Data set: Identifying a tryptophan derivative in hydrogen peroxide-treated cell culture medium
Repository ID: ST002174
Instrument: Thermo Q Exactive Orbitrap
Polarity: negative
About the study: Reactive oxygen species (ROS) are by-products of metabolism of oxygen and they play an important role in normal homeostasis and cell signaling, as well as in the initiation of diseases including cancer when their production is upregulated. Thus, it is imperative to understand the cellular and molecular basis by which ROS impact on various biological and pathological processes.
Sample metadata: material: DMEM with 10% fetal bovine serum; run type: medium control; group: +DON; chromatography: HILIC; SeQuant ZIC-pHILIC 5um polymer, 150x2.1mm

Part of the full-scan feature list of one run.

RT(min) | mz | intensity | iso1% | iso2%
4.95 | 313.9312 | 2.2e4 | - | -
4.95 | 124.0393 | 2.1e4 | - | -
4.95 | 230.0681 | 2.1e4 | - | -
4.97 | 258.9210 | 5.5e4 | - | -
4.97 | 127.0026 | 3.2e4 | - | -
4.97 | 140.0707 | 2.2e4 | - | -
4.99 | 146.0271 | 9.5e4 | - | -
5.08 | 232.9244 | 8.9e4 | - | -
5.08 | 88.0474 | 3.4e4 | - | -
5.08 | 226.0924 | 2.1e4 | - | -
5.12 | 137.0346 | 1.9e5 | 8 | -
5.12 | 193.9944 | 1.0e5 | - | -
5.12 | 93.0448 | 5.2e4 | - | -
5.12 | 298.9136 | 4.2e4 | - | -
5.12 | 270.1110 | 3.5e4 | - | -
5.12 | 101.0346 | 2.5e4 | - | -
5.12 | 195.0881 | 2.4e4 | - | -
5.12 | 197.9573 | 2.3e4 | - | -
5.12 | 296.1267 | 2.3e4 | - | -
5.12 | 203.0762 | 2.1e4 | - | -
5.12 | 203.1045 | 2.1e4 | - | -
5.14 | 213.0116 | 7.7e4 | - | -
5.14 | 105.0585 | 5.1e4 | - | -
5.14 | 91.0389 | 5.1e4 | - | -
5.14 | 276.9316 | 4.2e4 | - | -
5.14 | 151.0061 | 3.7e4 | - | -
5.14 | 184.9672 | 3.5e4 | - | -
5.14 | 320.8958 | 2.8e4 | - | -
5.14 | 194.9053 | 2.3e4 | - | -
5.14 | 119.1513 | 2.1e4 | - | -
5.17 | 149.0639 | 2.7e4 | - | -
5.19 | 167.0470 | 2.1e4 | - | -
5.24 | 168.9986 | 3.3e4 | - | -
5.26 | 106.0204 | 1.6e5 | - | -
5.26 | 177.9994 | 7.5e4 | - | -
5.26 | 107.0155 | 5.9e4 | - | -
5.28 | 145.0860 | 2.2e4 | - | -
5.37 | 106.0599 | 2.0e5 | - | -
5.37 | 107.0556 | 7.4e4 | - | -
5.37 | 135.9865 | 5.3e4 | - | -
5.37 | 217.1076 | 5.1e4 | - | -
5.37 | 194.0486 | 4.8e4 | - | -
5.37 | 307.9571 | 2.6e4 | - | -
5.37 | 122.0237 | 2.5e4 | - | -
5.40 | 229.1442 | 4.2e4 | - | -
5.40 | 164.0345 | 2.9e4 | - | -
5.40 | 425.1447 | 2.5e4 | - | -
5.42 | 154.0136 | 6.4e4 | - | -
5.42 | 199.0620 | 4.6e4 | - | -
5.42 | 170.0715 | 2.9e4 | - | -
5.42 | 181.0512 | 2.8e4 | - | -
5.42 | 279.1112 | 2.4e4 | - | -
5.42 | 254.1046 | 2.3e4 | - | -
5.44 | 106.0595 | 1.9e5 | - | -
5.44 | 187.0619 | 1.8e5 | 12 | -
5.44 | 119.0604 | 1.5e5 | - | -
5.44 | 201.0777 | 1.2e5 | - | -
5.44 | 146.0350 | 1.2e5 | - | -
5.44 | 174.0665 | 1.0e5 | - | -
5.44 | 237.0891 | 9.2e4 | - | -
5.44 | 94.0400 | 6.8e4 | - | -
5.44 | 197.0827 | 5.0e4 | - | -
5.44 | 151.0503 | 3.8e4 | - | -
5.44 | 165.0409 | 2.9e4 | - | -
5.44 | 178.0807 | 2.7e4 | - | -
5.44 | 185.0700 | 2.3e4 | - | -
5.44 | 203.0762 | 2.3e4 | - | -
5.47 | 116.0243 | 2.2e5 | - | -
5.47 | 135.0666 | 1.9e5 | - | -
5.47 | 184.0622 | 1.8e5 | 10 | 13
5.47 | 84.0192 | 1.8e5 | - | -
5.47 | 117.0196 | 1.7e5 | - | -
5.47 | 185.0826 | 1.6e5 | - | -
5.47 | 173.0461 | 1.5e5 | - | -
5.47 | 93.0084 | 1.3e5 | - | -
5.47 | 199.0731 | 1.3e5 | - | -
5.47 | 104.0244 | 1.1e5 | - | -
5.47 | 203.0933 | 1.1e5 | - | -
5.47 | 137.0459 | 1.1e5 | - | -
5.47 | 108.0322 | 1.0e5 | - | -
5.47 | 143.0354 | 9.8e4 | - | -
5.47 | 120.0193 | 9.4e4 | - | -
5.47 | 188.0935 | 9.3e4 | - | -
5.47 | 67.0290 | 9.0e4 | - | -
5.47 | 113.0346 | 8.9e4 | - | -
5.47 | 155.0354 | 8.4e4 | - | -
5.47 | 119.0352 | 8.4e4 | - | -
5.47 | 169.0511 | 8.4e4 | - | -
5.47 | 176.0570 | 8.1e4 | - | -
5.47 | 142.0401 | 7.0e4 | - | -
5.47 | 182.0465 | 6.4e4 | - | -
5.47 | 80.0243 | 6.3e4 | - | -
5.47 | 197.0574 | 6.3e4 | - | -
5.47 | 170.0464 | 6.3e4 | - | -
5.47 | 117.0447 | 5.9e4 | - | -
5.47 | 205.0725 | 5.8e4 | - | -
5.47 | 79.0291 | 5.8e4 | - | -
5.47 | 137.0710 | 5.6e4 | - | -
5.47 | 224.0938 | 5.5e4 | - | -
5.47 | 215.1046 | 5.0e4 | - | -
5.47 | 158.0351 | 4.7e4 | - | -
5.47 | 232.0837 | 4.2e4 | - | -
5.47 | 214.1094 | 4.2e4 | - | -
5.47 | 187.0983 | 4.1e4 | - | -
5.47 | 240.0888 | 3.9e4 | - | -
5.47 | 132.0193 | 3.7e4 | - | -
5.47 | 188.0822 | 3.7e4 | - | -
5.47 | 219.0884 | 3.7e4 | - | -
5.47 | 267.1000 | 3.6e4 | - | -
5.47 | 282.1110 | 3.6e4 | - | -
5.47 | 153.0660 | 3.5e4 | - | -
5.47 | 246.0995 | 3.3e4 | - | -
5.47 | 212.0573 | 3.3e4 | - | -
5.47 | 160.0871 | 3.3e4 | - | -
5.47 | 195.0669 | 3.2e4 | - | -
5.47 | 135.0383 | 3.0e4 | - | -
5.47 | 199.0983 | 2.8e4 | - | -
5.47 | 135.0189 | 2.6e4 | - | -
5.47 | 203.0569 | 2.6e4 | - | -
5.47 | 208.0623 | 2.5e4 | - | -
5.47 | 132.0294 | 2.4e4 | - | -
5.47 | 166.0976 | 2.3e4 | - | -
5.47 | 235.0735 | 2.1e4 | - | -
5.49 | 114.0675 | 2.4e4 | - | -
5.49 | 244.0838 | 2.3e4 | - | -
5.49 | 132.0299 | 2.2e4 | - | -
5.51 | 147.0747 | 2.2e4 | - | -
5.51 | 85.0396 | 2.1e4 | - | -
5.54 | 69.0083 | 8.8e4 | - | -
5.54 | 204.0661 | 6.8e4 | - | -
5.54 | 123.0302 | 5.7e4 | - | -
5.54 | 93.0277 | 3.4e4 | - | -
5.54 | 73.5416 | 3.0e4 | - | -
5.54 | 244.1202 | 2.8e4 | - | -
5.54 | 96.0318 | 2.7e4 | - | -
5.54 | 230.0681 | 2.6e4 | - | -
5.54 | 150.0493 | 2.3e4 | - | -
5.56 | 165.9778 | 1.1e5 | - | -
5.56 | 202.1091 | 2.3e4 | - | -
5.58 | 167.0165 | 6.8e4 | - | -
5.58 | 94.9961 | 4.0e4 | - | -
5.60 | 106.0206 | 1.5e5 | - | -
5.60 | 333.0434 | 9.9e4 | - | -
5.60 | 250.0001 | 7.5e4 | - | -
5.60 | 250.9954 | 4.9e4 | - | -
5.60 | 271.9824 | 4.3e4 | - | -
5.60 | 94.9630 | 3.6e4 | - | -
5.60 | 167.0141 | 2.9e4 | - | -
5.63 | 94.9966 | 4.1e4 | - | -
5.63 | 311.9750 | 3.1e4 | - | -
5.63 | 179.0342 | 3.1e4 | - | -
5.63 | 377.1063 | 2.7e4 | - | -
5.65 | 206.0099 | 1.5e5 | - | -
5.65 | 355.0256 | 1.3e5 | - | -
5.65 | 417.9612 | 7.2e4 | - | -
5.65 | 341.9799 | 6.3e4 | - | -
5.65 | 91.0389 | 6.1e4 | - | -
5.65 | 340.9824 | 4.1e4 | - | -
5.65 | 187.1081 | 2.9e4 | - | -
5.65 | 116.0423 | 2.4e4 | - | -
5.65 | 79.9559 | 2.3e4 | - | -
5.65 | 188.0346 | 2.2e4 | - | -
5.67 | 136.9904 | 3.9e4 | - | -
5.69 | 106.0201 | 2.2e5 | - | -
5.69 | 133.0397 | 1.1e5 | - | -
5.69 | 165.9781 | 1.0e5 | - | -
5.69 | 143.0354 | 9.6e4 | - | -
5.69 | 227.1047 | 7.5e4 | - | -
5.69 | 107.0151 | 7.4e4 | - | -
5.69 | 159.0304 | 5.7e4 | - | -
5.69 | 269.1158 | 4.2e4 | - | -
5.69 | 131.0433 | 3.6e4 | - | -
5.69 | 119.0478 | 3.4e4 | - | -
5.69 | 185.0573 | 3.2e4 | - | -
5.69 | 330.0880 | 3.1e4 | - | -
5.69 | 249.0893 | 2.4e4 | - | -
5.69 | 156.0306 | 2.1e4 | - | -
5.71 | 111.0189 | 1.3e5 | - | -
5.71 | 172.0971 | 5.3e4 | - | -
5.71 | 226.0732 | 4.2e4 | - | -
5.71 | 213.0778 | 3.7e4 | - | -
5.71 | 259.0950 | 2.6e4 | - | -
5.71 | 217.0920 | 2.6e4 | - | -
5.71 | 153.0772 | 2.5e4 | - | -
5.71 | 132.0304 | 2.2e4 | - | -
5.71 | 203.1045 | 2.1e4 | - | -
5.78 | 106.0202 | 1.5e5 | - | -
5.78 | 128.9408 | 6.1e4 | - | -
5.78 | 433.1150 | 5.6e4 | - | -
5.78 | 91.0052 | 2.3e4 | - | -
5.81 | 135.9886 | 5.1e4 | - | -
5.81 | 105.0586 | 2.4e4 | - | -
5.83 | 266.0895 | 1.0e5 | - | -
5.86 | 103.0390 | 1.2e5 | - | -
5.86 | 242.0127 | 4.8e4 | - | -
5.86 | 217.1189 | 3.3e4 | - | -
5.90 | 106.0595 | 1.9e5 | - | -
5.90 | 143.0354 | 6.5e4 | - | -
5.90 | 119.0352 | 6.0e4 | - | -
5.90 | 107.0157 | 3.8e4 | - | -
5.90 | 288.0715 | 3.2e4 | - | -
5.90 | 180.0342 | 2.1e4 | - | -
5.94 | 329.0854 | 5.8e4 | - | -
5.94 | 403.1167 | 3.1e4 | - | -
5.94 | 133.0148 | 3.1e4 | - | -
5.94 | 189.0332 | 2.9e4 | - | -
5.94 | 220.0394 | 2.4e4 | - | -
5.96 | 68.9946 | 2.8e4 | - | -
6.01 | 119.0351 | 3.1e4 | - | -
6.03 | 87.0077 | 2.0e5 | - | -
6.03 | 309.9850 | 9.5e4 | - | -
6.03 | 121.0284 | 7.0e4 | - | -
6.03 | 151.9836 | 5.3e4 | - | -
6.03 | 91.0389 | 4.9e4 | - | -
6.03 | 138.0144 | 3.7e4 | - | -
6.03 | 158.0006 | 3.5e4 | - | -
6.03 | 94.9632 | 3.2e4 | - | -
6.03 | 278.1194 | 3.2e4 | - | -
6.03 | 113.0233 | 3.1e4 | - | -
6.03 | 153.9935 | 2.8e4 | - | -
6.03 | 291.0214 | 2.8e4 | - | -
6.03 | 399.1098 | 2.5e4 | - | -
6.03 | 135.0152 | 2.2e4 | - | -
6.06 | 104.0165 | 7.3e4 | - | -
6.06 | 305.9778 | 6.9e4 | - | -
6.06 | 173.0462 | 5.1e4 | - | -
6.06 | 134.0073 | 3.0e4 | - | -
6.06 | 197.9934 | 2.7e4 | - | -
6.06 | 295.0284 | 2.2e4 | - | -
6.12 | 259.1200 | 2.0e5 | 12 | -
6.12 | 298.0933 | 5.8e4 | - | -
6.14 | 303.1100 | 6.2e4 | - | -
6.14 | 392.0692 | 3.6e4 | - | -
6.14 | 274.1119 | 3.1e4 | - | -
6.14 | 227.9968 | 2.2e4 | - | -
6.16 | 281.0991 | 9.0e4 | - | -
6.16 | 71.0127 | 5.2e4 | - | -
6.16 | 240.0851 | 3.2e4 | - | -
6.16 | 185.0118 | 2.5e4 | - | -
6.18 | 215.1284 | 3.5e4 | - | -
6.18 | 284.9410 | 3.0e4 | - | -
6.18 | 112.9705 | 2.1e4 | - | -
6.21 | 91.0389 | 5.1e4 | - | -
6.21 | 73.0169 | 4.1e4 | - | -
6.21 | 73.0400 | 2.5e4 | - | -
6.23 | 108.0556 | 2.1e5 | 5 | -
6.23 | 106.0199 | 1.1e5 | - | -
6.23 | 161.0460 | 9.2e4 | - | -
6.23 | 173.0462 | 5.7e4 | - | -
6.23 | 106.0603 | 5.4e4 | - | -
6.23 | 94.9967 | 3.3e4 | - | -
6.25 | 119.0352 | 2.7e4 | - | -
6.27 | 156.9421 | 3.4e4 | - | -
6.29 | 297.9727 | 1.1e5 | - | -
6.29 | 73.0396 | 3.8e4 | - | -
6.29 | 88.0393 | 2.6e4 | - | -
6.29 | 326.0121 | 2.4e4 | - | -
6.36 | 110.9569 | 1.4e5 | - | -
6.36 | 166.0171 | 6.5e4 | - | -
6.36 | 235.0721 | 4.7e4 | - | -
6.36 | 375.9504 | 2.7e4 | - | -
6.40 | 161.0461 | 1.0e5 | - | -
6.40 | 173.0461 | 6.5e4 | - | -
6.45 | 336.1521 | 9.8e4 | - | -
6.45 | 130.0499 | 7.5e4 | - | -
6.45 | 121.0284 | 6.2e4 | - | -
6.45 | 310.9022 | 4.0e4 | - | -
6.45 | 358.8808 | 2.5e4 | - | -
6.47 | 232.9244 | 1.5e5 | - | -
6.47 | 326.1247 | 1.1e5 | - | -
6.47 | 181.0498 | 9.1e4 | 12 | -
6.47 | 103.9979 | 5.8e4 | - | -
6.47 | 227.0921 | 2.3e4 | - | -
6.50 | 234.9320 | 2.6e4 | - | -
6.52 | 106.0204 | 7.3e4 | - | -
6.52 | 94.9631 | 5.7e4 | - | -
6.52 | 143.0352 | 3.3e4 | - | -
6.52 | 156.9541 | 3.0e4 | - | -
6.54 | 161.0461 | 8.3e4 | - | -
6.54 | 119.0352 | 3.2e4 | - | -
6.54 | 176.0651 | 2.1e4 | - | -
6.57 | 298.1062 | 5.2e4 | - | -
6.59 | 94.9967 | 4.1e4 | - | -
6.59 | 258.9163 | 4.1e4 | - | -
6.62 | 256.9193 | 1.1e5 | - | -
6.62 | 93.0178 | 4.9e4 | - | -
6.62 | 148.0620 | 3.1e4 | - | -
6.64 | 334.8971 | 3.7e4 | - | -
6.69 | 330.0339 | 1.2e5 | - | -
6.69 | 265.0442 | 5.2e4 | 20 | -
6.69 | 332.0310 | 4.0e4 | - | -
6.71 | 246.0721 | 2.3e5 | - | -
6.71 | 91.0389 | 5.3e4 | - | -
6.71 | 268.0543 | 2.3e4 | - | -
6.74 | 132.8668 | 5.5e4 | - | -
6.76 | 408.1416 | 1.1e5 | 27 | 14
6.76 | 408.1053 | 1.0e5 | 24 | -
6.76 | 279.0390 | 8.5e4 | 23 | 32
6.76 | 93.0178 | 5.5e4 | - | -
6.76 | 411.1517 | 4.1e4 | - | -
6.76 | 282.0491 | 3.6e4 | - | -
6.78 | 309.0681 | 2.4e5 | - | -
6.78 | 133.0509 | 1.4e5 | - | -
6.78 | 94.9625 | 6.6e4 | - | -
6.78 | 411.1153 | 4.6e4 | - | -
6.78 | 163.9960 | 2.3e4 | - | -
6.83 | 175.0618 | 5.4e4 | - | -
6.83 | 207.1385 | 3.0e4 | - | -
6.83 | 185.0825 | 2.3e4 | - | -
6.85 | 299.1574 | 1.6e5 | 8 | -
6.85 | 418.1689 | 8.9e4 | 18 | 13
6.85 | 361.1602 | 5.5e4 | - | -
6.85 | 421.1790 | 3.6e4 | - | -
6.85 | 172.0972 | 2.7e4 | - | -
6.85 | 355.1359 | 2.6e4 | - | -
6.85 | 165.0679 | 2.3e4 | - | -
6.85 | 176.1024 | 2.2e4 | - | -
6.87 | 338.0372 | 2.0e5 | 8 | 6
6.87 | 348.0644 | 2.0e5 | 9 | 7
6.87 | 199.0371 | 1.7e5 | - | -
6.87 | 147.0442 | 1.5e5 | 10 | -
6.87 | 156.0745 | 1.3e5 | - | -
6.87 | 160.0606 | 1.1e5 | - | -
6.87 | 204.0636 | 7.7e4 | - | -
6.87 | 258.0812 | 3.6e4 | - | -
6.87 | 248.0539 | 3.4e4 | - | -
6.87 | 351.1328 | 3.3e4 | - | -
6.87 | 203.1031 | 2.7e4 | - | -
6.89 | 131.0353 | 2.3e5 | - | -
6.89 | 157.0512 | 1.1e5 | - | -
6.89 | 159.0668 | 1.1e5 | - | -
6.89 | 214.0909 | 7.6e4 | - | -
6.89 | 174.0573 | 5.1e4 | - | -
6.89 | 174.1408 | 4.9e4 | - | -
6.89 | 202.1078 | 4.1e4 | - | -
6.89 | 360.0719 | 4.0e4 | - | -
6.89 | 371.1875 | 2.9e4 | - | -
6.89 | 233.1544 | 2.3e4 | - | -
6.89 | 162.0223 | 2.2e4 | - | -
6.91 | 193.0499 | 2.7e4 | - | -
6.93 | 186.0165 | 5.4e4 | - | -
6.95 | 133.0509 | 1.5e5 | - | -
6.95 | 338.0009 | 1.0e5 | - | -
6.95 | 170.9961 | 7.4e4 | - | -
6.95 | 139.0061 | 2.8e4 | - | -
6.99 | 92.0334 | 2.1e5 | - | -
6.99 | 89.0083 | 8.1e4 | - | -
6.99 | 94.9966 | 6.3e4 | - | -
7.02 | 336.8987 | 6.5e4 | - | -
7.02 | 288.9862 | 4.4e4 | - | -
7.02 | 91.0299 | 4.4e4 | - | -
7.02 | 184.9672 | 3.3e4 | - | -
7.02 | 270.9756 | 2.9e4 | - | -
7.02 | 166.0293 | 2.6e4 | - | -
7.04 | 187.0413 | 3.7e4 | - | -
7.06 | 89.0383 | 8.2e4 | - | -
7.08 | 89.0079 | 8.8e4 | - | -
7.08 | 156.9542 | 3.5e4 | - | -
7.08 | 184.0622 | 3.4e4 | - | -
7.11 | 91.0389 | 1.4e5 | - | -
7.11 | 194.9392 | 1.4e5 | - | -
7.11 | 157.0511 | 1.3e5 | - | -
7.11 | 208.9341 | 1.0e5 | - | -
7.11 | 134.9721 | 9.0e4 | - | -
7.11 | 310.9022 | 7.7e4 | 20 | 13
7.11 | 175.0619 | 7.5e4 | - | -
7.11 | 162.9593 | 6.9e4 | - | -
7.11 | 106.0204 | 5.4e4 | - | -
7.11 | 210.9312 | 4.7e4 | - | -
7.11 | 233.9240 | 3.9e4 | - | -
7.11 | 185.0825 | 2.1e4 | - | -
7.11 | 172.9157 | 2.1e4 | - | -
7.13 | 156.9421 | 3.7e4 | - | -
7.13 | 140.9646 | 2.6e4 | - | -
7.13 | 234.9213 | 2.3e4 | - | -
7.15 | 173.9567 | 1.8e5 | 13 | -
7.15 | 89.0386 | 8.3e4 | - | -
7.15 | 94.9961 | 7.6e4 | - | -
7.15 | 194.9053 | 5.0e4 | - | -
7.15 | 292.8918 | 3.6e4 | - | -
7.15 | 228.9316 | 3.3e4 | - | -
7.15 | 234.9321 | 2.9e4 | - | -
7.18 | 96.9763 | 2.0e5 | - | -
7.18 | 174.9540 | 1.1e5 | - | -
7.18 | 188.9387 | 5.9e4 | - | -
7.18 | 286.9122 | 2.8e4 | - | -
7.20 | 219.0771 | 6.3e4 | - | -
7.20 | 201.1126 | 5.0e4 | - | -
7.20 | 130.0794 | 3.5e4 | - | -
7.20 | 155.9460 | 2.8e4 | - | -
7.22 | 94.9629 | 7.6e4 | - | -
7.22 | 93.0178 | 4.4e4 | - | -
7.24 | 304.0527 | 1.4e5 | - | -
7.24 | 186.1129 | 9.5e4 | - | -
7.27 | 131.0352 | 2.1e5 | - | -
7.27 | 157.0511 | 1.2e5 | - | -
7.27 | 184.0622 | 2.6e4 | - | -
7.29 | 130.1129 | 9.4e4 | - | -
7.29 | 137.1322 | 5.9e4 | - | -
7.29 | 283.1640 | 3.7e4 | - | -
